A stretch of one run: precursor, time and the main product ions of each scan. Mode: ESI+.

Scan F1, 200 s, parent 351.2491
MZ=349.198, int=999
MZ=349.163, int=772
MZ=333.204, int=591
MZ=235.098, int=568
MZ=236.101, int=398
MZ=217.159, int=375
MZ=293.130, int=363
MZ=307.122, int=352
MZ=185.120, int=329
MZ=201.091, int=318

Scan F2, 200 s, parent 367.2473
MZ=365.135, int=999
MZ=251.124, int=271
MZ=365.193, int=207
MZ=309.171, int=113
MZ=293.125, int=89
MZ=279.164, int=65
MZ=325.086, int=56
MZ=91.055, int=51
MZ=167.077, int=49
MZ=180.113, int=49

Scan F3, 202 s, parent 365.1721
MZ=363.178, int=999
MZ=251.128, int=872
MZ=167.066, int=666
MZ=243.096, int=634
MZ=309.165, int=587
MZ=265.139, int=555
MZ=221.114, int=523
MZ=105.069, int=476
MZ=160.043, int=476
MZ=331.187, int=476

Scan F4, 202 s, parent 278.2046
MZ=211.074, int=999
MZ=237.090, int=611
MZ=199.077, int=394
MZ=212.077, int=359
MZ=232.168, int=323
MZ=225.087, int=306
MZ=119.090, int=276
MZ=129.072, int=264
MZ=218.070, int=241
MZ=132.054, int=223

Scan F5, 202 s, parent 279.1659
MZ=211.074, int=999
MZ=225.089, int=708
MZ=232.172, int=470
MZ=107.046, int=324
MZ=237.092, int=324
MZ=251.109, int=318
MZ=277.136, int=265
MZ=120.082, int=251
MZ=129.068, int=238
MZ=199.075, int=225

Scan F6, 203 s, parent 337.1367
MZ=335.182, int=999
MZ=181.056, int=255
MZ=279.155, int=199
MZ=120.084, int=153
MZ=181.083, int=153
MZ=335.034, int=153
MZ=167.111, int=148
MZ=187.109, int=148
MZ=125.098, int=142
MZ=150.065, int=142

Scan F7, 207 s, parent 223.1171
MZ=133.098, int=999
MZ=207.141, int=892
MZ=210.099, int=616
MZ=221.145, int=553
MZ=144.921, int=531
MZ=147.118, int=531
MZ=162.067, int=531
MZ=151.111, int=510
MZ=184.970, int=510
MZ=145.065, int=489

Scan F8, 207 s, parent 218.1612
MZ=201.111, int=999
MZ=129.054, int=424
MZ=183.104, int=219
MZ=202.117, int=215
MZ=111.044, int=205
MZ=203.124, int=145
MZ=105.031, int=141
MZ=185.113, int=114
MZ=101.061, int=94
MZ=177.060, int=94

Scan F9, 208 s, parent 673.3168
MZ=151.039, int=999
MZ=313.092, int=831
MZ=181.049, int=274
MZ=327.158, int=260
MZ=314.097, int=228
MZ=169.048, int=176
MZ=137.061, int=92
MZ=343.102, int=83
MZ=345.170, int=78
MZ=152.044, int=74

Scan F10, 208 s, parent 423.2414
MZ=223.095, int=999
MZ=225.107, int=387
MZ=224.096, int=179
MZ=421.210, int=132
MZ=243.121, int=108
MZ=226.105, int=103
MZ=421.181, int=103
MZ=356.163, int=94
MZ=155.107, int=91
MZ=228.104, int=88

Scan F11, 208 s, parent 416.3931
MZ=98.096, int=999
MZ=361.232, int=954
MZ=381.221, int=954
MZ=381.178, int=681
MZ=210.065, int=636
MZ=235.103, int=636
MZ=315.132, int=613
MZ=291.130, int=591
MZ=177.126, int=568
MZ=327.194, int=568

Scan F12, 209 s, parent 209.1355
MZ=149.060, int=999
MZ=105.033, int=408
MZ=153.089, int=151
MZ=101.045, int=109
MZ=173.129, int=95
MZ=187.096, int=95
MZ=189.065, int=95
MZ=133.065, int=91
MZ=193.116, int=88
MZ=97.992, int=84

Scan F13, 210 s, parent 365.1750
MZ=363.176, int=999
MZ=209.114, int=632
MZ=363.212, int=500
MZ=258.167, int=441
MZ=187.085, int=411
MZ=158.098, int=382
MZ=169.124, int=382
MZ=209.068, int=382
MZ=263.110, int=382
MZ=159.031, int=367

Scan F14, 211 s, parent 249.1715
MZ=229.077, int=999
MZ=230.084, int=807
MZ=247.133, int=730
MZ=247.085, int=653
MZ=125.103, int=500
MZ=92.022, int=480
MZ=175.057, int=480
MZ=207.181, int=480
MZ=213.090, int=480
MZ=230.115, int=480

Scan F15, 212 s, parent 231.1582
MZ=154.066, int=999
MZ=175.118, int=930
MZ=153.056, int=896
MZ=119.086, int=792
MZ=221.117, int=792
MZ=140.065, int=758
MZ=167.136, int=758
MZ=212.185, int=758
MZ=96.057, int=724
MZ=133.051, int=689

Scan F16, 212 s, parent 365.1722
MZ=363.178, int=999
MZ=363.214, int=639
MZ=326.233, int=350
MZ=184.149, int=330
MZ=123.081, int=288
MZ=338.219, int=288
MZ=181.085, int=278
MZ=252.202, int=278
MZ=127.074, int=257
MZ=215.127, int=257

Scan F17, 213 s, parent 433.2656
MZ=307.168, int=999
MZ=107.049, int=527
MZ=131.048, int=305
MZ=308.173, int=279
MZ=349.179, int=250
MZ=187.111, int=223
MZ=361.179, int=207
MZ=213.126, int=127
MZ=379.190, int=120
MZ=245.139, int=112

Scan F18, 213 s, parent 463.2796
MZ=349.180, int=999
MZ=107.049, int=910
MZ=307.169, int=657
MZ=373.181, int=483
MZ=283.171, int=419
MZ=350.183, int=406
MZ=131.050, int=306
MZ=409.200, int=247
MZ=374.181, int=202
MZ=391.191, int=202

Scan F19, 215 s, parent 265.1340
MZ=173.060, int=999
MZ=205.085, int=816
MZ=190.063, int=369
MZ=217.087, int=302
MZ=147.043, int=289
MZ=145.061, int=208
MZ=191.060, int=189
MZ=235.096, int=166
MZ=115.054, int=155
MZ=218.090, int=142

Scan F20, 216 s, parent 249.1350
MZ=107.048, int=999
MZ=205.097, int=684
MZ=145.115, int=631
MZ=125.114, int=604
MZ=219.108, int=604
MZ=174.020, int=578
MZ=192.089, int=578
MZ=91.048, int=552
MZ=128.060, int=552
MZ=133.063, int=552

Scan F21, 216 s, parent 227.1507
MZ=209.117, int=999
MZ=163.112, int=883
MZ=135.116, int=500
MZ=181.123, int=454
MZ=149.061, int=235
MZ=107.048, int=203
MZ=145.102, int=200
MZ=164.115, int=165
MZ=173.093, int=165
MZ=210.122, int=151

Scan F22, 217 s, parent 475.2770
MZ=249.109, int=999
MZ=249.148, int=254
MZ=250.113, int=138
MZ=245.135, int=135
MZ=193.088, int=123
MZ=457.230, int=116
MZ=227.130, int=109
MZ=269.874, int=109
MZ=439.230, int=105
MZ=155.107, int=101

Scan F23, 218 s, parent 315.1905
MZ=149.060, int=999
MZ=105.033, int=438
MZ=107.048, int=338
MZ=133.070, int=207
MZ=150.062, int=135
MZ=106.040, int=102
MZ=277.121, int=75
MZ=229.081, int=65
MZ=235.140, int=65
MZ=249.104, int=61

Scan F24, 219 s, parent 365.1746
MZ=217.147, int=999
MZ=363.180, int=602
MZ=345.224, int=587
MZ=291.192, int=460
MZ=117.070, int=444
MZ=131.088, int=444
MZ=257.101, int=444
MZ=135.037, int=412
MZ=348.177, int=412
MZ=97.100, int=397

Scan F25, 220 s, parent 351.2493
MZ=349.198, int=999
MZ=333.185, int=302
MZ=183.097, int=224
MZ=331.193, int=198
MZ=317.207, int=177
MZ=336.197, int=172
MZ=250.150, int=167
MZ=335.187, int=161
MZ=193.124, int=151
MZ=253.192, int=146

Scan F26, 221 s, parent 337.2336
MZ=335.182, int=999
MZ=335.221, int=560
MZ=176.071, int=515
MZ=225.090, int=439
MZ=229.105, int=424
MZ=103.057, int=409
MZ=319.215, int=409
MZ=100.875, int=394
MZ=190.077, int=394
MZ=252.129, int=394

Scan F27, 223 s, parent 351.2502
MZ=349.196, int=999
MZ=249.145, int=200
MZ=296.227, int=150
MZ=317.208, int=144
MZ=336.185, int=144
MZ=156.047, int=133
MZ=167.105, int=133
MZ=292.186, int=133
MZ=293.165, int=133
MZ=334.321, int=133

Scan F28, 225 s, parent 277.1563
MZ=157.050, int=999
MZ=115.039, int=185
MZ=203.093, int=101
MZ=157.008, int=72
MZ=129.021, int=70
MZ=237.089, int=59
MZ=214.079, int=56
MZ=139.006, int=53
MZ=158.055, int=53
MZ=205.066, int=48

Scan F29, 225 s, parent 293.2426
MZ=157.049, int=999
MZ=203.091, int=391
MZ=158.052, int=164
MZ=209.115, int=84
MZ=111.007, int=71
MZ=246.181, int=70
MZ=130.075, int=63
MZ=151.111, int=63
MZ=277.164, int=62
MZ=275.164, int=60

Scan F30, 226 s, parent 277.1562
MZ=157.050, int=999
MZ=203.092, int=188
MZ=115.040, int=147
MZ=158.052, int=131
MZ=223.075, int=86
MZ=139.005, int=72
MZ=223.165, int=64
MZ=257.241, int=59
MZ=153.083, int=57
MZ=203.140, int=52

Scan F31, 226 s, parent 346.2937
MZ=311.221, int=999
MZ=293.210, int=639
MZ=211.168, int=455
MZ=193.158, int=300
MZ=275.200, int=284
MZ=312.224, int=270
MZ=294.211, int=181
MZ=310.237, int=168
MZ=311.183, int=135
MZ=155.107, int=132

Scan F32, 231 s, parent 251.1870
MZ=249.145, int=999
MZ=123.048, int=431
MZ=150.982, int=302
MZ=233.147, int=302
MZ=139.081, int=247
MZ=233.178, int=247
MZ=236.136, int=229
MZ=217.141, int=220
MZ=108.043, int=211
MZ=135.114, int=193

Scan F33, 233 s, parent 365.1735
MZ=363.213, int=999
MZ=363.175, int=750
MZ=151.109, int=387
MZ=153.053, int=375
MZ=243.095, int=362
MZ=245.132, int=362
MZ=254.103, int=350
MZ=207.147, int=325
MZ=215.083, int=325
MZ=354.088, int=325

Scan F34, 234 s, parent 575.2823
MZ=337.105, int=999
MZ=261.109, int=432
MZ=338.107, int=203
MZ=365.137, int=175
MZ=262.118, int=132
MZ=339.110, int=86
MZ=366.140, int=80
MZ=263.165, int=71
MZ=179.102, int=68
MZ=246.063, int=66

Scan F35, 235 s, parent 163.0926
MZ=105.034, int=999
MZ=131.050, int=162
MZ=121.058, int=87
MZ=101.033, int=73
MZ=142.068, int=73
MZ=104.915, int=70
MZ=106.033, int=70
MZ=135.084, int=70
MZ=121.108, int=65
MZ=137.056, int=65

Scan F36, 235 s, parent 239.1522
MZ=163.075, int=999
MZ=105.033, int=517
MZ=164.079, int=185
MZ=121.099, int=55
MZ=221.156, int=46
MZ=162.909, int=43
MZ=232.111, int=40
MZ=219.052, int=38
MZ=190.089, int=37
MZ=203.183, int=37

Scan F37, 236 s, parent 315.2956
MZ=212.201, int=999
MZ=149.060, int=531
MZ=213.204, int=113
MZ=105.032, int=105
MZ=150.062, int=43
MZ=143.105, int=26
MZ=277.185, int=25
MZ=278.187, int=23
MZ=246.121, int=22
MZ=212.135, int=20

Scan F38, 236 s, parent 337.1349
MZ=335.184, int=999
MZ=321.173, int=350
MZ=175.105, int=319
MZ=236.117, int=278
MZ=97.103, int=268
MZ=170.053, int=268
MZ=221.136, int=268
MZ=226.109, int=247
MZ=233.111, int=247
MZ=308.124, int=247

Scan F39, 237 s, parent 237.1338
MZ=163.075, int=999
MZ=105.033, int=748
MZ=164.079, int=80
MZ=106.039, int=66
MZ=229.109, int=66
MZ=153.098, int=62
MZ=209.066, int=54
MZ=194.048, int=52
MZ=121.114, int=50
MZ=123.045, int=50

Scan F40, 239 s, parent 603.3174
MZ=365.135, int=999
MZ=366.138, int=212
MZ=261.107, int=205
MZ=277.080, int=71
MZ=262.115, int=61
MZ=165.124, int=58
MZ=313.096, int=56
MZ=367.217, int=55
MZ=499.135, int=55
MZ=365.192, int=49

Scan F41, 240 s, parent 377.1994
MZ=258.101, int=999
MZ=105.032, int=118
MZ=295.086, int=104
MZ=259.102, int=89
MZ=179.001, int=49
MZ=277.071, int=47
MZ=160.991, int=44
MZ=260.100, int=36
MZ=313.097, int=26
MZ=197.012, int=24

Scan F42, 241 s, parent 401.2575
MZ=227.127, int=999
MZ=383.202, int=933
MZ=171.100, int=867
MZ=157.087, int=578
MZ=291.167, int=525
MZ=213.107, int=460
MZ=191.107, int=408
MZ=228.129, int=408
MZ=189.111, int=381
MZ=365.206, int=381

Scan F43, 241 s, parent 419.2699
MZ=245.139, int=999
MZ=401.218, int=863
MZ=231.123, int=563
MZ=227.128, int=510
MZ=213.112, int=436
MZ=402.221, int=267
MZ=232.126, int=233
MZ=383.208, int=199
MZ=246.142, int=195
MZ=228.134, int=116

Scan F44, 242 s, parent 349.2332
MZ=119.088, int=999
MZ=301.134, int=737
MZ=347.184, int=690
MZ=97.065, int=642
MZ=99.046, int=642
MZ=229.094, int=642
MZ=149.097, int=619
MZ=257.190, int=619
MZ=279.234, int=619
MZ=129.055, int=595

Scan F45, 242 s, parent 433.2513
MZ=155.070, int=999
MZ=111.044, int=905
MZ=217.109, int=827
MZ=389.183, int=750
MZ=413.214, int=706
MZ=156.071, int=474
MZ=243.121, int=448
MZ=414.207, int=396
MZ=173.078, int=379
MZ=101.057, int=336

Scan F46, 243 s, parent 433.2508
MZ=155.070, int=999
MZ=413.223, int=590
MZ=173.081, int=505
MZ=245.137, int=493
MZ=389.184, int=481
MZ=415.203, int=421
MZ=218.114, int=397
MZ=243.126, int=397
MZ=377.281, int=385
MZ=139.116, int=373

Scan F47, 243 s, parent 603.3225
MZ=365.137, int=999
MZ=261.110, int=321
MZ=366.137, int=183
MZ=262.119, int=103
MZ=223.061, int=59
MZ=363.217, int=52
MZ=367.150, int=50
MZ=367.202, int=50
MZ=237.007, int=46
MZ=365.082, int=44

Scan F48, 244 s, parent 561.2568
MZ=323.080, int=999
MZ=324.083, int=301
MZ=341.091, int=270
MZ=160.991, int=220
MZ=197.011, int=202
MZ=515.192, int=198
MZ=342.089, int=130
MZ=261.110, int=123
MZ=516.204, int=123
MZ=215.016, int=112

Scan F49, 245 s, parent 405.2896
MZ=387.238, int=999
MZ=245.139, int=905
MZ=217.144, int=757
MZ=227.129, int=420
MZ=369.228, int=319
MZ=171.101, int=244
MZ=189.110, int=222
MZ=388.241, int=219
MZ=125.096, int=185
MZ=246.141, int=150

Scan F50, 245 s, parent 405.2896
MZ=387.238, int=999
MZ=245.138, int=878
MZ=369.226, int=435
MZ=217.143, int=393
MZ=227.129, int=310
MZ=171.103, int=287
MZ=388.242, int=254
MZ=370.231, int=189
MZ=246.141, int=160
MZ=125.097, int=148

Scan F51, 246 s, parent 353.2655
MZ=351.213, int=999
MZ=291.201, int=666
MZ=351.252, int=633
MZ=317.218, int=483
MZ=225.100, int=466
MZ=258.101, int=466
MZ=105.073, int=416
MZ=173.130, int=416
MZ=183.097, int=416
MZ=209.121, int=416

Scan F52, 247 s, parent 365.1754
MZ=211.135, int=999
MZ=167.072, int=795
MZ=173.095, int=795
MZ=167.051, int=571
MZ=109.067, int=551
MZ=153.090, int=510
MZ=314.202, int=510
MZ=313.180, int=489
MZ=107.089, int=469
MZ=181.120, int=469

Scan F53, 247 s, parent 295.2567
MZ=277.215, int=999
MZ=278.218, int=448
MZ=163.111, int=400
MZ=151.112, int=396
MZ=125.096, int=300
MZ=165.128, int=260
MZ=257.248, int=252
MZ=293.167, int=244
MZ=139.115, int=228
MZ=135.119, int=216

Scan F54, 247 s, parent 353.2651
MZ=351.217, int=999
MZ=351.175, int=141
MZ=300.186, int=131
MZ=312.062, int=131
MZ=220.131, int=127
MZ=267.168, int=127
MZ=163.074, int=113
MZ=255.226, int=113
MZ=308.148, int=113
MZ=172.108, int=108

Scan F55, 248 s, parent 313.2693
MZ=149.059, int=999
MZ=105.033, int=279
MZ=277.216, int=155
MZ=295.221, int=123
MZ=109.097, int=109
MZ=275.197, int=96
MZ=296.225, int=94
MZ=135.117, int=89
MZ=150.061, int=86
MZ=155.069, int=84

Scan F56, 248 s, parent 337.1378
MZ=335.218, int=999
MZ=335.179, int=916
MZ=317.213, int=483
MZ=225.147, int=466
MZ=130.064, int=433
MZ=147.117, int=416
MZ=248.142, int=416
MZ=207.207, int=400
MZ=317.187, int=400
MZ=117.001, int=383

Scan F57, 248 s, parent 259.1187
MZ=164.079, int=999
MZ=163.073, int=849
MZ=139.074, int=766
MZ=209.066, int=533
MZ=217.082, int=533
MZ=222.117, int=500
MZ=227.110, int=500
MZ=184.943, int=483
MZ=105.034, int=466
MZ=167.110, int=450

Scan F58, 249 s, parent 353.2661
MZ=351.211, int=999
MZ=133.109, int=492
MZ=320.211, int=432
MZ=175.113, int=418
MZ=351.173, int=418
MZ=329.183, int=402
MZ=216.128, int=373
MZ=280.228, int=358
MZ=163.112, int=343
MZ=169.087, int=343

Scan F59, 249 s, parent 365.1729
MZ=363.206, int=999
MZ=363.177, int=810
MZ=167.073, int=603
MZ=294.215, int=603
MZ=125.007, int=534
MZ=323.085, int=534
MZ=228.050, int=517
MZ=145.099, int=482
MZ=209.008, int=482
MZ=262.108, int=448

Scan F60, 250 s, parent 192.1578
MZ=119.049, int=999
MZ=91.053, int=170
MZ=120.050, int=167
MZ=105.032, int=134
MZ=166.983, int=85
MZ=94.062, int=74
MZ=157.019, int=74
MZ=84.099, int=69
MZ=133.099, int=69
MZ=107.084, int=63

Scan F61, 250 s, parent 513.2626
MZ=261.108, int=999
MZ=275.088, int=946
MZ=276.092, int=204
MZ=511.245, int=166
MZ=223.133, int=159
MZ=495.275, int=136
MZ=262.112, int=114
MZ=295.167, int=114
MZ=271.055, int=110
MZ=124.040, int=106

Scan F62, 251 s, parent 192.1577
MZ=119.050, int=999
MZ=105.033, int=349
MZ=91.054, int=270
MZ=120.052, int=261
MZ=123.041, int=122
MZ=115.012, int=85
MZ=140.058, int=76
MZ=118.066, int=73
MZ=135.122, int=73
MZ=151.072, int=73

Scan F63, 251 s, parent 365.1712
MZ=123.039, int=999
MZ=243.101, int=795
MZ=363.213, int=693
MZ=363.177, int=632
MZ=258.100, int=591
MZ=346.141, int=571
MZ=99.885, int=550
MZ=217.101, int=530
MZ=325.176, int=530
MZ=267.157, int=510

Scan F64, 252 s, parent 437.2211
MZ=435.268, int=999
MZ=377.157, int=944
MZ=435.238, int=685
MZ=175.110, int=237
MZ=295.150, int=232
MZ=119.086, int=221
MZ=378.159, int=210
MZ=235.134, int=193
MZ=435.154, int=177
MZ=135.086, int=149

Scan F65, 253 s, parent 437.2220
MZ=377.157, int=999
MZ=235.132, int=242
MZ=435.268, int=230
MZ=378.158, int=223
MZ=317.134, int=145
MZ=295.153, int=74
MZ=296.151, int=74
MZ=379.161, int=70
MZ=435.160, int=70
MZ=247.133, int=67

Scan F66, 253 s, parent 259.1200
MZ=164.077, int=999
MZ=176.061, int=373
MZ=235.070, int=358
MZ=139.073, int=343
MZ=203.061, int=343
MZ=241.137, int=343
MZ=165.948, int=328
MZ=166.061, int=328
MZ=174.154, int=328
MZ=183.143, int=328

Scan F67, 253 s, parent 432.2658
MZ=235.132, int=999
MZ=295.153, int=537
MZ=415.236, int=487
MZ=227.127, int=467
MZ=245.138, int=400
MZ=236.138, int=224
MZ=175.109, int=199
MZ=397.224, int=182
MZ=171.103, int=145
MZ=145.101, int=112

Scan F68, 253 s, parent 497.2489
MZ=261.111, int=999
MZ=259.094, int=590
MZ=262.113, int=166
MZ=260.095, int=144
MZ=337.104, int=84
MZ=443.314, int=77
MZ=437.175, int=69
MZ=495.263, int=57
MZ=105.071, int=55
MZ=495.213, int=54

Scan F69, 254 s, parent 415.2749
MZ=171.101, int=999
MZ=227.128, int=982
MZ=189.111, int=589
MZ=125.096, int=528
MZ=397.222, int=432
MZ=172.106, int=264
MZ=228.131, int=203
MZ=398.224, int=142
MZ=223.087, int=103
MZ=245.135, int=92

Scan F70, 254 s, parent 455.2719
MZ=239.124, int=999
MZ=261.109, int=167
MZ=267.120, int=161
MZ=453.277, int=158
MZ=135.080, int=113
MZ=211.092, int=113
MZ=228.129, int=110
MZ=453.246, int=105
MZ=245.142, int=102
MZ=383.167, int=102

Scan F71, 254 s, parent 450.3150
MZ=245.139, int=999
MZ=415.230, int=484
MZ=227.128, int=480
MZ=246.141, int=277
MZ=397.224, int=209
MZ=416.239, int=118
MZ=228.131, int=86
MZ=171.101, int=71
MZ=125.096, int=66
MZ=433.257, int=61

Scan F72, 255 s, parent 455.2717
MZ=239.128, int=999
MZ=453.192, int=930
MZ=261.174, int=704
MZ=261.111, int=658
MZ=318.161, int=635
MZ=241.125, int=613
MZ=380.201, int=613
MZ=141.055, int=590
MZ=404.257, int=590
MZ=212.127, int=567

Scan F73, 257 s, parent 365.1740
MZ=363.170, int=999
MZ=363.215, int=323
MZ=243.107, int=264
MZ=293.196, int=264
MZ=121.099, int=255
MZ=107.047, int=245
MZ=249.233, int=245
MZ=251.101, int=245
MZ=310.217, int=245
MZ=239.126, int=235

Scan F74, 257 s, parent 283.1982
MZ=107.049, int=999
MZ=189.126, int=182
MZ=190.133, int=66
MZ=133.066, int=46
MZ=147.079, int=45
MZ=267.189, int=45
MZ=149.092, int=42
MZ=268.256, int=42
MZ=247.169, int=41
MZ=177.163, int=40

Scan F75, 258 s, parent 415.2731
MZ=227.126, int=999
MZ=235.135, int=672
MZ=221.147, int=418
MZ=189.112, int=405
MZ=171.099, int=385
MZ=397.224, int=365
MZ=105.069, int=294
MZ=125.098, int=287
MZ=228.130, int=287
MZ=172.102, int=281

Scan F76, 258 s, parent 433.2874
MZ=415.232, int=999
MZ=227.128, int=622
MZ=245.139, int=465
MZ=416.233, int=246
MZ=397.222, int=230
MZ=171.103, int=207
MZ=228.130, int=113
MZ=398.225, int=109
MZ=125.096, int=87
MZ=417.238, int=80

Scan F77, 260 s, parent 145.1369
MZ=103.076, int=999
MZ=117.092, int=533
MZ=115.076, int=358
MZ=132.058, int=225
MZ=142.054, int=216
MZ=105.033, int=208
MZ=109.102, int=200
MZ=118.093, int=200
MZ=97.099, int=175
MZ=125.096, int=166

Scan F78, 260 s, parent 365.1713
MZ=363.208, int=999
MZ=237.106, int=450
MZ=345.190, int=440
MZ=201.079, int=360
MZ=194.131, int=350
MZ=327.185, int=320
MZ=174.036, int=300
MZ=219.091, int=280
MZ=203.103, int=270
MZ=160.074, int=260

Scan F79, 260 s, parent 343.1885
MZ=163.076, int=999
MZ=105.033, int=304
MZ=164.080, int=177
MZ=293.215, int=168
MZ=106.038, int=139
MZ=125.098, int=124
MZ=211.135, int=124
MZ=323.189, int=124
MZ=183.071, int=109
MZ=154.094, int=103

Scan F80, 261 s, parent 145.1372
MZ=103.075, int=999
MZ=117.092, int=774
MZ=115.075, int=485
MZ=109.101, int=387
MZ=122.020, int=89
MZ=143.113, int=89
MZ=79.114, int=77
MZ=111.082, int=77
MZ=116.082, int=71
MZ=127.112, int=68

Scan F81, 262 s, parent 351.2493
MZ=349.202, int=999
MZ=333.211, int=390
MZ=317.176, int=310
MZ=213.122, int=280
MZ=127.112, int=260
MZ=307.189, int=260
MZ=331.204, int=260
MZ=312.231, int=250
MZ=211.103, int=230
MZ=236.098, int=230

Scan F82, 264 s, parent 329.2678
MZ=149.059, int=999
MZ=293.209, int=337
MZ=211.129, int=303
MZ=105.034, int=288
MZ=295.225, int=275
MZ=261.111, int=229
MZ=277.218, int=192
MZ=193.124, int=176
MZ=294.212, int=167
MZ=212.139, int=155

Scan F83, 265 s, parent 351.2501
MZ=349.201, int=999
MZ=155.114, int=349
MZ=198.071, int=313
MZ=257.107, int=289
MZ=313.173, int=289
MZ=318.129, int=289
MZ=281.054, int=277
MZ=91.055, int=265
MZ=145.041, int=265
MZ=151.067, int=265

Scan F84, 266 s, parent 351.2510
MZ=349.197, int=999
MZ=165.086, int=549
MZ=155.107, int=483
MZ=265.240, int=466
MZ=157.124, int=449
MZ=252.158, int=449
MZ=227.181, int=433
MZ=227.037, int=400
MZ=242.118, int=400
MZ=309.220, int=400

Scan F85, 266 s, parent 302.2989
MZ=266.248, int=999
MZ=284.252, int=232
MZ=267.250, int=153
MZ=261.105, int=123
MZ=194.131, int=109
MZ=233.196, int=105
MZ=119.084, int=101
MZ=249.984, int=101
MZ=132.987, int=97
MZ=216.081, int=94

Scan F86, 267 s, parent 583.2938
MZ=221.141, int=999
MZ=581.369, int=761
MZ=347.181, int=682
MZ=581.326, int=603
MZ=201.125, int=539
MZ=268.161, int=539
MZ=545.390, int=539
MZ=261.108, int=523
MZ=453.235, int=523
MZ=445.236, int=507

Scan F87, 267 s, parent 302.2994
MZ=266.247, int=999
MZ=267.251, int=200
MZ=236.234, int=153
MZ=284.260, int=140
MZ=248.235, int=90
MZ=264.230, int=67
MZ=107.072, int=61
MZ=200.204, int=59
MZ=167.110, int=54
MZ=232.092, int=42

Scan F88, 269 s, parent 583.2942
MZ=581.351, int=999
MZ=267.154, int=594
MZ=523.207, int=594
MZ=253.146, int=473
MZ=441.209, int=432
MZ=209.146, int=419
MZ=425.132, int=419
MZ=125.090, int=405
MZ=143.095, int=405
MZ=107.051, int=392

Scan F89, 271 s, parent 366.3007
MZ=348.252, int=999
MZ=147.043, int=490
MZ=309.175, int=273
MZ=158.083, int=264
MZ=310.078, int=255
MZ=166.076, int=236
MZ=195.105, int=236
MZ=323.171, int=236
MZ=347.674, int=236
MZ=183.106, int=226

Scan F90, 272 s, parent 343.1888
MZ=163.075, int=999
MZ=105.034, int=646
MZ=164.080, int=127
MZ=240.234, int=101
MZ=151.116, int=98
MZ=263.141, int=95
MZ=274.131, int=95
MZ=110.101, int=88
MZ=277.219, int=88
MZ=139.112, int=85

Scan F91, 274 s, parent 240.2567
MZ=163.075, int=999
MZ=105.033, int=477
MZ=164.078, int=125
MZ=183.168, int=87
MZ=143.108, int=74
MZ=216.111, int=71
MZ=198.091, int=69
MZ=220.001, int=69
MZ=218.082, int=66
MZ=95.083, int=64

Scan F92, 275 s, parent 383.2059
MZ=323.142, int=999
MZ=381.190, int=733
MZ=121.099, int=666
MZ=338.252, int=583
MZ=329.203, int=516
MZ=365.194, int=500
MZ=289.152, int=483
MZ=165.127, int=450
MZ=176.080, int=450
MZ=348.272, int=433

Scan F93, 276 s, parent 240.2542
MZ=163.075, int=999
MZ=105.033, int=618
MZ=164.079, int=180
MZ=117.089, int=141
MZ=157.077, int=99
MZ=109.102, int=95
MZ=207.036, int=95
MZ=125.096, int=92
MZ=106.036, int=81
MZ=123.045, int=81

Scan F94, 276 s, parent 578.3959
MZ=337.103, int=999
MZ=261.111, int=323
MZ=338.113, int=320
MZ=441.219, int=212
MZ=381.189, int=165
MZ=337.188, int=155
MZ=339.101, int=155
MZ=321.171, int=147
MZ=267.153, int=129
MZ=365.137, int=129

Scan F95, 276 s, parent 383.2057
MZ=323.144, int=999
MZ=214.131, int=508
MZ=381.187, int=458
MZ=364.242, int=341
MZ=241.139, int=333
MZ=215.134, int=308
MZ=338.261, int=283
MZ=193.116, int=275
MZ=121.103, int=266
MZ=184.081, int=250

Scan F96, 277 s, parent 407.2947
MZ=405.257, int=999
MZ=405.228, int=985
MZ=139.050, int=493
MZ=121.041, int=465
MZ=109.102, int=452
MZ=373.220, int=424
MZ=190.124, int=383
MZ=261.137, int=369
MZ=281.121, int=369
MZ=232.086, int=356

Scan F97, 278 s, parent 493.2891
MZ=107.084, int=999
MZ=491.286, int=917
MZ=307.119, int=713
MZ=149.063, int=612
MZ=311.202, int=612
MZ=341.161, int=591
MZ=455.307, int=591
MZ=197.054, int=571
MZ=184.095, int=550
MZ=138.070, int=530

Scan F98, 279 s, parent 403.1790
MZ=211.026, int=999
MZ=388.111, int=799
MZ=259.123, int=781
MZ=311.060, int=744
MZ=401.183, int=690
MZ=165.055, int=599
MZ=222.182, int=581
MZ=274.121, int=527
MZ=349.125, int=527
MZ=149.068, int=508

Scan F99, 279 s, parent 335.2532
MZ=149.061, int=999
MZ=150.064, int=855
MZ=243.745, int=435
MZ=305.230, int=405
MZ=217.152, int=391
MZ=137.974, int=362
MZ=122.099, int=347
MZ=153.029, int=347
MZ=315.185, int=347
MZ=123.985, int=333

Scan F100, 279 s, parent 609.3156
MZ=607.337, int=999
MZ=607.428, int=634
MZ=135.116, int=541
MZ=259.094, int=447
MZ=267.152, int=388
MZ=351.265, int=388
MZ=128.059, int=376
MZ=550.239, int=376
MZ=246.151, int=364
MZ=450.500, int=364

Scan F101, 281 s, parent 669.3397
MZ=353.186, int=999
MZ=141.072, int=978
MZ=167.082, int=833
MZ=107.053, int=791
MZ=183.114, int=707
MZ=667.398, int=666
MZ=609.252, int=645
MZ=268.084, int=624
MZ=528.902, int=624
MZ=285.165, int=603

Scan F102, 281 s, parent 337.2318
MZ=335.185, int=999
MZ=335.218, int=803
MZ=335.292, int=432
MZ=245.140, int=371
MZ=218.009, int=299
MZ=201.110, int=288
MZ=97.053, int=278
MZ=209.123, int=278
MZ=171.061, int=268
MZ=211.005, int=268

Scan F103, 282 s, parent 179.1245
MZ=123.042, int=999
MZ=161.095, int=808
MZ=105.034, int=309
MZ=129.020, int=257
MZ=139.055, int=213
MZ=139.019, int=191
MZ=107.086, int=162
MZ=118.076, int=162
MZ=120.053, int=162
MZ=121.029, int=162

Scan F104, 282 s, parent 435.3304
MZ=433.266, int=999
MZ=433.228, int=773
MZ=139.049, int=677
MZ=401.197, int=516
MZ=121.041, int=419
MZ=140.058, int=419
MZ=149.055, int=403
MZ=227.128, int=403
MZ=392.180, int=403
MZ=417.267, int=403

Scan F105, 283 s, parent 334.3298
MZ=149.059, int=999
MZ=105.032, int=237
MZ=150.060, int=168
MZ=298.269, int=141
MZ=316.285, int=117
MZ=309.164, int=75
MZ=319.217, int=75
MZ=106.036, int=72
MZ=228.102, int=69
MZ=237.108, int=69

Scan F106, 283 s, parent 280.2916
MZ=250.254, int=999
MZ=251.248, int=626
MZ=278.243, int=626
MZ=123.085, int=493
MZ=165.133, int=469
MZ=263.158, int=457
MZ=145.075, int=361
MZ=219.212, int=337
MZ=106.066, int=325
MZ=215.176, int=325

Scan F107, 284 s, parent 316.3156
MZ=149.060, int=999
MZ=280.262, int=497
MZ=105.034, int=282
MZ=150.062, int=282
MZ=281.266, int=203
MZ=125.096, int=124
MZ=183.101, int=110
MZ=298.278, int=107
MZ=133.063, int=102
MZ=153.088, int=93

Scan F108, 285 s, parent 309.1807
MZ=291.198, int=999
MZ=289.180, int=877
MZ=137.059, int=820
MZ=267.100, int=634
MZ=175.107, int=609
MZ=107.049, int=536
MZ=162.066, int=536
MZ=161.064, int=439
MZ=307.187, int=439
MZ=193.122, int=431

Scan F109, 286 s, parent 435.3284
MZ=433.257, int=999
MZ=121.038, int=381
MZ=163.074, int=343
MZ=139.050, int=314
MZ=245.163, int=305
MZ=398.265, int=286
MZ=107.091, int=276
MZ=249.180, int=257
MZ=309.122, int=257
MZ=131.082, int=247

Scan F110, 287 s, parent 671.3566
MZ=669.271, int=999
MZ=351.224, int=181
MZ=210.120, int=175
MZ=123.083, int=169
MZ=178.085, int=169
MZ=377.242, int=169
MZ=459.287, int=164
MZ=651.324, int=164
MZ=669.348, int=164
MZ=105.037, int=158

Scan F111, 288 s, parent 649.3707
MZ=337.106, int=999
MZ=335.216, int=270
MZ=647.411, int=169
MZ=338.106, int=156
MZ=211.131, int=152
MZ=117.074, int=138
MZ=253.144, int=138
MZ=631.388, int=135
MZ=169.100, int=131
MZ=317.201, int=118

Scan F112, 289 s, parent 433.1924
MZ=418.133, int=999
MZ=373.053, int=857
MZ=345.059, int=803
MZ=431.254, int=803
MZ=312.062, int=767
MZ=135.045, int=749
MZ=289.075, int=696
MZ=327.058, int=696
MZ=399.253, int=696
MZ=311.060, int=678

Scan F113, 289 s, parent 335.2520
MZ=333.204, int=999
MZ=150.062, int=939
MZ=149.059, int=850
MZ=151.065, int=641
MZ=107.086, int=626
MZ=105.032, int=447
MZ=105.071, int=417
MZ=260.090, int=402
MZ=143.077, int=388
MZ=227.126, int=388

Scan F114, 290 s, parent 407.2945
MZ=389.242, int=999
MZ=121.039, int=518
MZ=390.244, int=349
MZ=405.234, int=191
MZ=179.106, int=180
MZ=391.242, int=180
MZ=105.075, int=175
MZ=225.147, int=158
MZ=282.145, int=158
MZ=175.995, int=153

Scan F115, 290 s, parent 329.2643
MZ=149.060, int=999
MZ=293.213, int=245
MZ=105.035, int=163
MZ=286.278, int=113
MZ=294.211, int=113
MZ=311.220, int=107
MZ=163.115, int=104
MZ=257.195, int=87
MZ=139.116, int=84
MZ=129.070, int=79

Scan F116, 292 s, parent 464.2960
MZ=387.200, int=999
MZ=147.118, int=776
MZ=105.070, int=569
MZ=327.178, int=507
MZ=388.203, int=319
MZ=119.085, int=181
MZ=148.119, int=165
MZ=207.141, int=154
MZ=285.159, int=150
MZ=117.071, int=142

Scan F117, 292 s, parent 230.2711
MZ=149.061, int=999
MZ=169.126, int=552
MZ=212.242, int=552
MZ=211.098, int=539
MZ=187.131, int=421
MZ=209.063, int=355
MZ=217.129, int=355
MZ=147.112, int=342
MZ=228.265, int=328
MZ=127.072, int=302

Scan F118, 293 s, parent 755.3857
MZ=117.070, int=999
MZ=155.086, int=823
MZ=107.090, int=735
MZ=253.151, int=558
MZ=753.449, int=514
MZ=145.100, int=455
MZ=183.092, int=455
MZ=614.293, int=455
MZ=125.929, int=411
MZ=163.112, int=411

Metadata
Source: Homo sapiens
Mass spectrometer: maXis
This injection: material: skin swab
Title: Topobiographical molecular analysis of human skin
